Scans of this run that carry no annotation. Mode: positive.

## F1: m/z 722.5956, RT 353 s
(144.0794, 2%)
(236.1332, 11%)
(237.1355, 2%)
(424.2721, 1%)
(442.3464, 4%)
(443.3498, 1%)
(460.3592, 31%)
(461.3617, 10%)
(462.3638, 2%)
(474.3745, 1%)
(480.3642, 4%)
(481.3639, 1%)
(498.3744, 12%)
(499.3798, 4%)
(500.3820, 1%)
(621.4858, 1%)
(722.5956, 100%)

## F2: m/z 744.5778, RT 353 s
(184.0530, 5%)
(415.2761, 4%)
(601.5102, 2%)
(657.5067, 100%)
(658.5106, 47%)
(659.5151, 11%)
(670.5384, 17%)
(671.5424, 8%)
(685.5067, 3%)
(744.5784, 72%)

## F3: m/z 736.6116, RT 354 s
(144.0775, 2%)
(162.0909, 1%)
(236.1323, 9%)
(237.1353, 1%)
(263.2263, 1%)
(376.2759, 1%)
(387.2485, 1%)
(398.2606, 1%)
(456.3618, 4%)
(457.3621, 1%)
(472.3531, 1%)
(474.3756, 29%)
(475.3787, 9%)
(476.3789, 1%)
(480.3677, 5%)
(481.3241, 4%)
(481.3692, 1%)
(482.3271, 1%)
(498.3755, 13%)
(499.3778, 2%)
(500.3816, 1%)
(575.5043, 1%)
(599.5040, 4%)
(600.5103, 2%)
(646.5112, 1%)
(733.5804, 1%)
(734.5997, 1%)
(736.6109, 100%)

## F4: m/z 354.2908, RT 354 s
(67.0195, 6%)
(69.0358, 10%)
(79.0219, 10%)
(81.0383, 21%)
(83.0542, 14%)
(90.0243, 100%)
(91.0253, 8%)
(93.0398, 20%)
(95.0550, 39%)
(97.0333, 4%)
(97.0702, 12%)
(107.0569, 17%)
(108.0604, 5%)
(109.0731, 27%)
(111.0520, 4%)
(111.0897, 8%)
(121.0740, 36%)
(122.0784, 5%)
(123.0896, 9%)
(135.0909, 38%)
(136.0952, 4%)
(149.1080, 21%)
(165.1431, 3%)
(188.9856, 4%)
(247.2265, 8%)
(265.2374, 14%)
(293.1680, 5%)
(311.1756, 12%)

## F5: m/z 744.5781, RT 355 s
(184.0523, 4%)
(377.2592, 2%)
(415.2762, 4%)
(657.5075, 100%)
(658.5107, 43%)
(659.5138, 9%)
(670.5400, 15%)
(671.5422, 7%)
(685.5036, 2%)
(744.5777, 58%)

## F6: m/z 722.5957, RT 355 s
(144.0772, 2%)
(162.0900, 1%)
(200.1081, 1%)
(236.1329, 12%)
(237.1361, 2%)
(442.3479, 6%)
(443.3523, 1%)
(460.3588, 36%)
(461.3641, 10%)
(462.3594, 1%)
(480.3675, 4%)
(481.3661, 1%)
(498.3746, 13%)
(499.3797, 5%)
(500.3785, 1%)
(719.5078, 2%)
(720.4755, 1%)
(722.5954, 100%)

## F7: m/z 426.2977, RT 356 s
(70.0311, 9%)
(81.0379, 5%)
(95.0554, 5%)
(101.0108, 2%)
(107.0565, 3%)
(109.0727, 4%)
(116.0439, 7%)
(118.0412, 85%)
(119.0446, 6%)
(120.0381, 3%)
(121.0745, 4%)
(123.0915, 2%)
(133.0761, 3%)
(147.0233, 78%)
(147.0915, 2%)
(148.0258, 7%)
(149.0183, 4%)
(161.1112, 2%)
(164.0516, 100%)
(165.0547, 9%)
(166.0475, 5%)
(175.1254, 2%)
(263.2227, 2%)
(332.2838, 8%)
(333.2881, 2%)
(378.2925, 46%)
(379.2954, 11%)
(380.2925, 4%)

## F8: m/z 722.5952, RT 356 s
(144.0775, 2%)
(162.0884, 1%)
(184.0533, 1%)
(236.1333, 14%)
(237.1358, 2%)
(442.3476, 6%)
(443.3490, 1%)
(460.3593, 38%)
(461.3611, 10%)
(462.3618, 2%)
(480.3634, 4%)
(481.3680, 2%)
(498.3740, 14%)
(499.3789, 5%)
(621.4774, 1%)
(722.5955, 100%)

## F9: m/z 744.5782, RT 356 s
(184.0533, 14%)
(379.2698, 2%)
(415.2746, 4%)
(448.2809, 3%)
(470.2617, 3%)
(486.3718, 2%)
(600.5057, 3%)
(657.5072, 100%)
(658.5113, 41%)
(659.5132, 11%)
(670.5385, 16%)
(671.5419, 6%)
(744.5775, 55%)

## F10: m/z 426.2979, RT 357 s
(70.0316, 10%)
(81.0380, 5%)
(93.0393, 3%)
(95.0556, 7%)
(101.0129, 2%)
(107.0567, 2%)
(109.0729, 4%)
(116.0434, 15%)
(118.0413, 100%)
(119.0443, 7%)
(120.0374, 3%)
(121.0745, 2%)
(133.0753, 2%)
(147.0233, 42%)
(147.0936, 3%)
(148.0261, 2%)
(164.0516, 85%)
(165.0544, 8%)
(166.0485, 3%)
(332.2843, 9%)
(333.2890, 3%)
(378.2921, 43%)
(379.2953, 11%)
(380.2942, 2%)

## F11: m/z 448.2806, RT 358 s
(81.0008, 1%)
(118.0413, 1%)
(123.0912, 2%)
(131.0593, 1%)
(133.0781, 1%)
(135.0902, 2%)
(140.0252, 3%)
(143.0625, 2%)
(157.0782, 1%)
(161.0762, 2%)
(186.0358, 14%)
(187.0387, 2%)
(187.0916, 1%)
(188.0356, 1%)
(197.1077, 2%)
(274.1381, 1%)
(303.2201, 4%)
(321.2296, 2%)
(381.3067, 1%)
(383.3186, 1%)
(399.3163, 1%)
(427.3058, 1%)
(428.3116, 2%)
(445.3259, 4%)
(446.3324, 2%)
(448.2809, 100%)

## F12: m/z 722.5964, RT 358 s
(144.0793, 2%)
(184.0534, 1%)
(236.1335, 12%)
(237.1367, 2%)
(442.3472, 6%)
(443.3503, 2%)
(460.3588, 35%)
(461.3623, 10%)
(462.3720, 1%)
(480.3649, 4%)
(481.3697, 1%)
(498.3749, 13%)
(499.3796, 5%)
(500.3855, 1%)
(599.5055, 1%)
(621.4852, 1%)
(722.5958, 100%)

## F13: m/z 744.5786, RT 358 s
(184.0529, 16%)
(377.2585, 2%)
(379.2728, 3%)
(406.3242, 2%)
(415.2728, 4%)
(486.3766, 2%)
(600.5063, 4%)
(657.5079, 100%)
(658.5106, 44%)
(659.5148, 10%)
(670.5395, 15%)
(671.5437, 8%)
(685.5071, 3%)
(744.5780, 65%)

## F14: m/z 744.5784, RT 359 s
(184.0525, 6%)
(377.2571, 2%)
(379.2729, 4%)
(415.2752, 4%)
(657.5078, 100%)
(658.5114, 44%)
(659.5162, 10%)
(670.5405, 16%)
(671.5442, 8%)
(672.5446, 3%)
(685.5060, 2%)
(744.5781, 64%)

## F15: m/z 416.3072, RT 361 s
(69.0357, 4%)
(86.0647, 8%)
(87.0676, 4%)
(95.0568, 4%)
(97.0696, 4%)
(109.0719, 4%)
(111.0518, 8%)
(118.0403, 9%)
(119.0577, 5%)
(121.0751, 6%)
(132.0764, 6%)
(133.0765, 4%)
(136.0512, 3%)
(138.0260, 4%)
(140.0438, 4%)
(147.0219, 6%)
(149.1082, 4%)
(154.0602, 7%)
(164.0520, 8%)
(177.1447, 3%)
(247.2256, 5%)
(265.2357, 8%)
(339.2812, 11%)
(367.2731, 8%)
(370.2619, 4%)
(413.3192, 7%)
(414.2894, 3%)
(416.3065, 100%)

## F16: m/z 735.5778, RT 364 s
(379.2736, 100%)
(380.2769, 25%)
(381.2803, 3%)
(474.3744, 7%)
(498.3754, 2%)

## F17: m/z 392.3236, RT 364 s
(83.0543, 1%)
(119.0581, 1%)
(120.0531, 1%)
(133.0745, 1%)
(145.0757, 1%)
(146.0740, 1%)
(157.0748, 2%)
(158.0751, 2%)
(159.0923, 1%)
(161.1094, 1%)
(172.0904, 22%)
(173.0951, 3%)
(174.1063, 6%)
(195.0993, 1%)
(209.1152, 2%)
(223.1287, 2%)
(226.1430, 1%)
(235.1300, 1%)
(249.1485, 2%)
(250.1544, 2%)
(251.1633, 1%)
(252.1591, 3%)
(267.1816, 2%)
(268.1909, 2%)
(364.2918, 1%)
(375.2959, 2%)
(377.2994, 2%)
(392.3234, 100%)

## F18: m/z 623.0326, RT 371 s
(269.9226, 5%)
(289.9330, 4%)
(331.9435, 7%)
(333.9381, 4%)
(351.9484, 5%)
(393.9621, 15%)
(395.9562, 5%)
(413.9697, 8%)
(415.9647, 10%)
(455.9796, 15%)
(457.9802, 5%)
(475.9893, 15%)
(477.9862, 32%)
(540.0038, 83%)
(541.0027, 10%)
(558.0164, 24%)
(623.0309, 100%)

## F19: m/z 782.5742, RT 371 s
(124.9720, 2%)
(184.0526, 100%)
(185.0565, 6%)
(207.9799, 5%)
(599.5012, 6%)
(685.5009, 8%)
(686.5015, 3%)
(695.5229, 3%)
(697.5389, 16%)
(698.5450, 8%)
(699.5477, 3%)
(722.5947, 4%)
(779.5518, 16%)
(780.5561, 8%)
(782.5785, 9%)

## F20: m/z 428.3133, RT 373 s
(70.0313, 11%)
(81.0382, 3%)
(83.0527, 2%)
(93.0400, 3%)
(95.0562, 4%)
(99.0140, 3%)
(109.0735, 3%)
(116.0427, 15%)
(118.0414, 100%)
(119.0442, 8%)
(120.0370, 3%)
(120.0536, 8%)
(121.0743, 4%)
(135.0921, 5%)
(147.0231, 43%)
(148.0276, 2%)
(164.0514, 97%)
(165.0547, 7%)
(166.0624, 5%)
(265.2372, 2%)
(304.2870, 4%)
(305.2948, 2%)
(334.2999, 9%)
(335.3055, 3%)
(380.3086, 52%)
(381.3087, 13%)
(382.3090, 2%)
(384.3195, 3%)

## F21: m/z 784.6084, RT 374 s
(184.0531, 100%)
(185.0559, 6%)
(207.9779, 3%)
(599.5043, 4%)
(685.5052, 3%)
(695.5253, 9%)
(696.5280, 4%)
(697.5400, 50%)
(698.5435, 22%)
(699.5513, 9%)
(700.5577, 2%)
(710.5723, 9%)
(711.5737, 3%)
(782.5822, 10%)
(784.6088, 37%)

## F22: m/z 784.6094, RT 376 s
(184.0527, 100%)
(185.0560, 5%)
(207.9794, 6%)
(599.5027, 6%)
(600.5049, 3%)
(601.5147, 3%)
(685.5013, 2%)
(695.5244, 5%)
(696.5302, 3%)
(697.5400, 30%)
(698.5425, 15%)
(699.5464, 6%)
(710.5706, 6%)
(782.5782, 10%)
(784.6085, 25%)

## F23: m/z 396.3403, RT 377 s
(86.0654, 43%)
(87.0680, 3%)
(93.0396, 2%)
(95.0562, 5%)
(107.0575, 4%)
(120.0547, 2%)
(121.0748, 4%)
(132.0765, 32%)
(133.0776, 4%)
(135.0926, 3%)
(147.0860, 2%)
(155.0638, 3%)
(158.0757, 3%)
(161.1109, 2%)
(172.0910, 23%)
(174.1067, 4%)
(377.3137, 2%)
(394.3390, 100%)

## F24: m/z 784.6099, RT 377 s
(184.0530, 100%)
(185.0569, 6%)
(207.9796, 4%)
(415.2765, 2%)
(599.5013, 5%)
(600.5049, 3%)
(601.5190, 2%)
(603.5370, 2%)
(695.5227, 7%)
(696.5292, 3%)
(697.5389, 51%)
(698.5442, 25%)
(699.5494, 10%)
(700.5535, 3%)
(710.5733, 7%)
(711.5714, 3%)
(782.5834, 9%)
(784.6100, 34%)

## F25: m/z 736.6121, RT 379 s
(144.0774, 1%)
(162.0901, 1%)
(236.1331, 9%)
(237.1370, 1%)
(327.2161, 2%)
(451.3142, 6%)
(452.3170, 2%)
(453.3262, 1%)
(456.3640, 5%)
(457.3656, 1%)
(469.3240, 1%)
(472.3605, 1%)
(474.3750, 31%)
(475.3787, 9%)
(476.3816, 1%)
(480.3644, 4%)
(481.3685, 1%)
(498.3752, 12%)
(499.3801, 4%)
(500.3849, 1%)
(736.6118, 100%)

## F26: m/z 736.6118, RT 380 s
(144.0782, 2%)
(162.0893, 1%)
(236.1330, 11%)
(237.1364, 1%)
(327.2164, 1%)
(451.3145, 1%)
(456.3636, 5%)
(457.3643, 1%)
(472.3587, 2%)
(474.3749, 34%)
(475.3785, 10%)
(476.3816, 2%)
(480.3643, 4%)
(481.3676, 1%)
(498.3753, 13%)
(499.3789, 4%)
(500.3865, 1%)
(646.5118, 1%)
(733.5786, 1%)
(734.5918, 1%)
(736.6107, 100%)

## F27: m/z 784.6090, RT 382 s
(184.0529, 100%)
(185.0565, 6%)
(207.9789, 6%)
(599.5012, 6%)
(600.5060, 3%)
(601.5181, 4%)
(695.5280, 6%)
(696.5294, 3%)
(697.5386, 48%)
(698.5441, 24%)
(699.5515, 9%)
(700.5541, 3%)
(710.5740, 7%)
(711.5769, 4%)
(782.5809, 8%)
(784.6099, 38%)

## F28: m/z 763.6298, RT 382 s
(144.0778, 3%)
(184.0529, 5%)
(236.1331, 25%)
(237.1382, 2%)
(263.2220, 3%)
(313.2621, 3%)
(480.3636, 9%)
(481.3634, 3%)
(482.3796, 8%)
(483.3859, 4%)
(498.3759, 44%)
(499.3783, 13%)
(500.3905, 51%)
(501.3945, 14%)
(502.4032, 8%)
(503.4076, 3%)
(575.5018, 45%)
(576.5052, 21%)
(577.5092, 5%)
(671.5192, 3%)
(672.5278, 15%)
(673.5300, 39%)
(674.5342, 7%)
(685.5583, 3%)
(686.5591, 7%)
(760.6035, 46%)
(761.6104, 15%)
(763.6307, 100%)

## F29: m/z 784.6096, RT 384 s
(184.0532, 100%)
(185.0560, 5%)
(207.9796, 7%)
(599.5010, 7%)
(600.5037, 3%)
(601.5159, 3%)
(603.5328, 4%)
(697.5399, 32%)
(698.5414, 15%)
(699.5546, 5%)
(710.5705, 4%)
(711.5776, 3%)
(782.5777, 5%)
(784.6099, 25%)

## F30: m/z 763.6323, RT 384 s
(144.0779, 3%)
(184.0521, 5%)
(236.1327, 19%)
(239.2200, 2%)
(263.2232, 3%)
(313.2606, 2%)
(337.2631, 2%)
(480.3665, 9%)
(481.3681, 3%)
(482.3817, 8%)
(483.3850, 3%)
(491.3663, 2%)
(498.3773, 39%)
(499.3792, 15%)
(500.3905, 51%)
(501.3944, 14%)
(502.4028, 8%)
(575.5013, 36%)
(576.5058, 17%)
(577.5121, 6%)
(671.5221, 2%)
(672.5292, 7%)
(673.5298, 24%)
(674.5359, 4%)
(686.5640, 3%)
(760.6036, 25%)
(761.6127, 9%)
(763.6309, 100%)

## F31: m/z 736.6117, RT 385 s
(144.0773, 2%)
(162.0904, 1%)
(236.1330, 12%)
(237.1371, 1%)
(456.3640, 5%)
(457.3685, 2%)
(472.3607, 1%)
(474.3747, 33%)
(475.3783, 10%)
(476.3817, 2%)
(480.3651, 4%)
(481.3685, 1%)
(498.3758, 13%)
(499.3805, 5%)
(500.3855, 1%)
(736.6114, 100%)

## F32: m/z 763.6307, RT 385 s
(144.0772, 4%)
(162.0888, 3%)
(184.0519, 4%)
(236.1327, 24%)
(239.2238, 2%)
(263.2198, 3%)
(313.2626, 3%)
(337.2638, 2%)
(480.3656, 10%)
(481.3707, 3%)
(482.3792, 11%)
(483.3782, 2%)
(498.3756, 49%)
(499.3803, 11%)
(500.3914, 56%)
(501.3949, 18%)
(502.4037, 10%)
(503.4090, 3%)
(575.5020, 41%)
(576.5057, 21%)
(577.5134, 8%)
(672.5282, 11%)
(673.5296, 23%)
(674.5311, 4%)
(686.5640, 4%)
(760.6028, 29%)
(761.6080, 9%)
(763.6308, 100%)

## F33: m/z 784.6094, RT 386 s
(184.0530, 100%)
(185.0556, 6%)
(207.9798, 7%)
(599.5026, 8%)
(600.5099, 3%)
(601.5154, 3%)
(603.5343, 3%)
(697.5407, 32%)
(698.5440, 13%)
(699.5507, 6%)
(710.5743, 4%)
(711.5751, 2%)
(782.5797, 5%)
(784.6093, 22%)

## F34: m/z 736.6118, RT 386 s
(144.0768, 2%)
(236.1331, 12%)
(237.1373, 1%)
(456.3650, 5%)
(457.3684, 1%)
(472.3575, 1%)
(474.3753, 34%)
(475.3785, 10%)
(476.3792, 1%)
(480.3649, 4%)
(481.3665, 1%)
(498.3753, 13%)
(499.3789, 4%)
(500.3824, 1%)
(736.6116, 100%)

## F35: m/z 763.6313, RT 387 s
(144.0775, 3%)
(162.0880, 2%)
(184.0524, 4%)
(236.1334, 23%)
(237.1363, 3%)
(263.2234, 3%)
(337.2608, 2%)
(350.2575, 2%)
(480.3632, 9%)
(481.3680, 3%)
(482.3809, 10%)
(483.3870, 3%)
(498.3768, 39%)
(499.3791, 14%)
(500.3903, 54%)
(501.3958, 15%)
(502.4059, 7%)
(575.5015, 33%)
(576.5041, 16%)
(577.5094, 4%)
(672.5268, 8%)
(673.5283, 27%)
(674.5330, 5%)
(686.5604, 7%)
(759.5934, 2%)
(760.6040, 23%)
(761.6129, 10%)
(763.6310, 100%)

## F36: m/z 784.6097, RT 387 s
(184.0528, 100%)
(185.0557, 6%)
(207.9791, 9%)
(597.4854, 2%)
(599.5020, 8%)
(600.5048, 3%)
(601.5176, 5%)
(603.5309, 4%)
(687.5215, 2%)
(697.5397, 36%)
(698.5417, 16%)
(699.5515, 6%)
(710.5734, 5%)
(711.5779, 3%)
(782.5750, 6%)
(784.6093, 27%)

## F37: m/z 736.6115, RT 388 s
(144.0773, 2%)
(162.0894, 1%)
(184.0535, 1%)
(236.1333, 13%)
(237.1370, 1%)
(456.3646, 5%)
(457.3668, 2%)
(472.3594, 1%)
(474.3748, 35%)
(475.3781, 10%)
(476.3812, 1%)
(480.3640, 3%)
(481.3675, 1%)
(498.3763, 13%)
(499.3793, 5%)
(500.3854, 2%)
(736.6114, 100%)

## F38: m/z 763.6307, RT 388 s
(144.0775, 3%)
(184.0520, 3%)
(236.1330, 20%)
(237.1382, 2%)
(313.2617, 2%)
(337.2634, 3%)
(480.3646, 8%)
(481.3625, 4%)
(482.3808, 8%)
(483.3805, 2%)
(493.3799, 4%)
(494.3889, 2%)
(498.3758, 45%)
(499.3789, 12%)
(500.3917, 56%)
(501.3933, 18%)
(502.4051, 7%)
(547.4293, 4%)
(575.5012, 33%)
(576.5036, 17%)
(577.5136, 6%)
(672.5252, 9%)
(673.5294, 23%)
(674.5336, 5%)
(686.5605, 4%)
(760.6027, 21%)
(761.6110, 8%)
(763.6309, 100%)

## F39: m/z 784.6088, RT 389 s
(184.0528, 100%)
(185.0564, 8%)
(207.9797, 8%)
(599.4988, 7%)
(600.5080, 3%)
(601.5169, 5%)
(603.5336, 4%)
(687.5148, 5%)
(697.5387, 36%)
(698.5442, 17%)
(699.5485, 6%)
(710.5747, 6%)
(782.5732, 6%)
(784.6094, 23%)

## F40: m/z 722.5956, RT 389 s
(93.0383, 2%)
(109.0734, 2%)
(120.9399, 6%)
(123.0914, 2%)
(194.0810, 2%)
(236.1344, 12%)
(263.2207, 3%)
(437.1887, 2%)
(439.2104, 4%)
(442.3431, 7%)
(457.2247, 3%)
(460.3576, 32%)
(461.3600, 12%)
(480.3666, 5%)
(481.3683, 2%)
(498.3747, 12%)
(499.3758, 2%)
(578.5242, 4%)
(599.5021, 21%)
(600.5055, 11%)
(601.5165, 8%)
(602.5165, 3%)
(621.4858, 20%)
(622.4908, 12%)
(623.4940, 6%)
(719.4666, 10%)
(720.4680, 7%)
(722.5952, 100%)

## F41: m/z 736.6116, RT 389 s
(144.0777, 2%)
(162.0908, 1%)
(236.1330, 14%)
(237.1372, 2%)
(456.3637, 5%)
(457.3660, 1%)
(472.3571, 1%)
(474.3747, 36%)
(475.3784, 11%)
(476.3811, 2%)
(480.3654, 4%)
(481.3687, 1%)
(498.3764, 14%)
(499.3799, 4%)
(500.3852, 1%)
(736.6109, 100%)

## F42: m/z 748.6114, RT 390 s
(109.0719, 1%)
(184.0529, 3%)
(236.1328, 11%)
(263.2165, 1%)
(277.2050, 1%)
(468.3609, 3%)
(480.3602, 3%)
(484.3654, 2%)
(486.3750, 26%)
(487.3802, 7%)
(488.3786, 2%)
(498.3767, 11%)
(499.3777, 3%)
(500.3845, 2%)
(501.3940, 2%)
(561.4839, 4%)
(562.4924, 2%)
(563.5028, 1%)
(604.5360, 2%)
(613.4774, 1%)
(653.4772, 7%)
(654.4782, 2%)
(657.5049, 2%)
(658.5125, 5%)
(659.5038, 1%)
(745.5203, 1%)
(745.5791, 4%)
(748.6118, 100%)

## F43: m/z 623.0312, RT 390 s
(184.0533, 9%)
(289.9303, 7%)
(331.9444, 8%)
(351.9559, 7%)
(353.9475, 6%)
(393.9615, 18%)
(395.9601, 4%)
(413.9701, 10%)
(415.9668, 16%)
(455.9814, 15%)
(475.9908, 19%)
(477.9844, 25%)
(540.0027, 86%)
(541.0085, 8%)
(558.0135, 19%)
(623.0317, 100%)

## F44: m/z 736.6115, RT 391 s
(144.0778, 2%)
(162.0900, 1%)
(236.1327, 13%)
(237.1368, 2%)
(456.3629, 5%)
(457.3658, 2%)
(472.3589, 2%)
(474.3750, 36%)
(475.3786, 11%)
(476.3821, 2%)
(480.3637, 4%)
(481.3661, 1%)
(498.3752, 14%)
(499.3796, 4%)
(500.3860, 1%)
(736.6113, 100%)

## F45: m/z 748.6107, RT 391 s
(144.0772, 3%)
(184.0523, 3%)
(236.1333, 10%)
(437.1930, 2%)
(468.3602, 3%)
(480.3660, 4%)
(481.3611, 2%)
(484.3600, 2%)
(485.3600, 2%)
(486.3738, 31%)
(487.3786, 9%)
(488.3798, 2%)
(498.3708, 14%)
(499.3756, 4%)
(500.3908, 2%)
(561.4854, 5%)
(562.4905, 2%)
(563.4980, 2%)
(604.5377, 3%)
(605.5495, 2%)
(635.4645, 2%)
(653.4736, 13%)
(654.4801, 3%)
(658.5107, 3%)
(659.5073, 2%)
(745.5741, 3%)
(746.5877, 2%)
(748.6115, 100%)

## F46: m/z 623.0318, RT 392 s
(184.0526, 6%)
(289.9298, 6%)
(290.9144, 4%)
(331.9433, 9%)
(351.9510, 5%)
(353.9466, 5%)
(393.9624, 19%)
(413.9695, 10%)
(415.9659, 10%)
(455.9819, 14%)
(457.9781, 5%)
(475.9898, 15%)
(477.9856, 26%)
(540.0045, 76%)
(541.0073, 9%)
(558.0150, 27%)
(623.0320, 100%)

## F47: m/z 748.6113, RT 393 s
(109.0739, 2%)
(184.0513, 2%)
(236.1346, 13%)
(237.1372, 2%)
(266.2353, 2%)
(468.3639, 4%)
(469.3631, 2%)
(480.3659, 4%)
(484.3604, 3%)
(486.3739, 36%)
(487.3795, 11%)
(488.3818, 3%)
(498.3747, 15%)
(499.3802, 4%)
(500.3783, 2%)
(561.4868, 6%)
(562.4888, 3%)
(563.4960, 2%)
(566.5088, 2%)
(604.5368, 3%)
(635.4656, 3%)
(653.4764, 13%)
(654.4780, 4%)
(658.5165, 3%)
(659.5162, 2%)
(745.5356, 2%)
(745.5840, 3%)
(748.6116, 100%)

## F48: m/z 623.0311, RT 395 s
(269.9223, 5%)
(289.9309, 5%)
(331.9429, 8%)
(351.9518, 5%)
(373.9520, 4%)
(393.9611, 16%)
(413.9700, 10%)
(415.9649, 10%)
(455.9855, 11%)
(457.9791, 4%)
(475.9881, 12%)
(477.9864, 33%)
(478.9866, 4%)
(540.0042, 82%)
(541.0037, 7%)
(558.0159, 22%)
(621.4315, 4%)
(623.0323, 100%)

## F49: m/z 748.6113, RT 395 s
(89.0273, 3%)
(130.0603, 3%)
(133.0614, 3%)
(184.0526, 18%)
(236.1325, 13%)
(468.3627, 4%)
(480.3643, 5%)
(486.3768, 30%)
(487.3802, 9%)
(498.3782, 12%)
(499.3837, 5%)
(500.3781, 3%)
(561.4872, 9%)
(562.4915, 3%)
(563.5040, 4%)
(573.4814, 3%)
(604.5388, 11%)
(605.5455, 4%)
(635.4659, 3%)
(651.4545, 3%)
(653.4760, 17%)
(654.4886, 4%)
(658.5137, 4%)
(659.5178, 3%)
(745.4882, 3%)
(745.5789, 4%)
(746.5820, 3%)
(748.6109, 100%)

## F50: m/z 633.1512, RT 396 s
(95.0577, 3%)
(97.0311, 2%)
(123.0153, 2%)
(130.0388, 2%)
(176.0463, 5%)
(207.0108, 3%)
(223.0475, 5%)
(225.0313, 3%)
(266.9872, 2%)
(268.9843, 2%)
(284.9992, 3%)
(300.0528, 3%)
(301.0458, 3%)
(355.0613, 6%)
(356.0609, 4%)
(357.0599, 10%)
(358.0573, 2%)
(361.0154, 4%)
(365.1011, 5%)
(447.2963, 2%)
(532.4102, 3%)
(630.3984, 2%)
(631.4564, 6%)
(631.5322, 3%)
(633.1533, 100%)

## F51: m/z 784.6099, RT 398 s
(184.0528, 45%)
(185.0573, 2%)
(207.9785, 2%)
(415.2753, 4%)
(417.2899, 4%)
(695.5225, 4%)
(697.5400, 100%)
(698.5435, 44%)
(699.5497, 17%)
(700.5564, 5%)
(710.5718, 14%)
(711.5756, 7%)
(712.5801, 3%)
(725.5307, 2%)
(782.5883, 4%)
(784.6095, 75%)

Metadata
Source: Amanita pachycolea
MS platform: impact HD
Setting: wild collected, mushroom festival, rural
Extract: methanol
Material: mushroom fruiting body tissue
Study: Mount Pisgah Mushrooms 2019 Samples
Accession: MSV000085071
